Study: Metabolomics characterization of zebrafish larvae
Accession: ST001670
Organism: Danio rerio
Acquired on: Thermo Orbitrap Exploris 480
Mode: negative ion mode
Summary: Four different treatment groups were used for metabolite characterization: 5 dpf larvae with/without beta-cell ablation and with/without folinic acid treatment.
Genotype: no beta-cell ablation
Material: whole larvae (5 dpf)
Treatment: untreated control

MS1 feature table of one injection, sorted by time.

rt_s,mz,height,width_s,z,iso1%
158,820.513,3.2e5,7,1,45
158,313.079,3.1e5,10,1,28
158,747.519,3.1e5,15,-,-
158,895.534,1.7e5,8,1,58
158,406.100,1.4e5,5,-,-
158,359.171,1.3e5,7,-,-
158,240.059,1.2e5,11,-,-
158,241.057,1.0e5,10,-,-
158,545.279,9.3e4,6,-,-
158,181.974,9.2e4,4,-,-
158,364.144,8.6e4,4,-,-
158,311.017,8.3e4,5,-,-
158,444.081,7.7e4,3,-,-
158,831.502,7.5e4,7,-,-
158,218.013,7.4e4,4,-,-
158,77.015,6.9e4,10,-,-
159,178.815,4.0e5,5,-,-
159,126.031,3.8e5,8,-,-
159,385.065,3.3e5,5,1,20
159,787.652,3.1e5,15,-,-
159,269.746,2.3e5,3,-,-
159,350.164,1.8e5,5,-,-
159,182.013,1.2e5,5,-,-
159,414.080,8.9e4,4,-,-
159,292.086,8.5e4,5,-,-
159,297.280,8.4e4,16,-,-
159,338.164,8.0e4,7,-,-
159,170.057,5.0e5,6,-,-
159,245.139,1.2e5,5,-,-
160,313.696,6.3e5,10,-,-
160,454.329,2.9e5,6,-,-
160,315.694,2.7e5,11,-,-
160,200.002,2.3e5,5,-,-
160,206.034,2.1e5,4,-,-
160,309.700,2.0e5,11,-,-
160,230.960,1.5e5,5,-,-
160,232.958,1.4e5,5,-,-
160,140.047,1.1e5,5,-,-
160,214.060,9.7e4,5,-,-
160,404.092,7.4e4,4,-,-
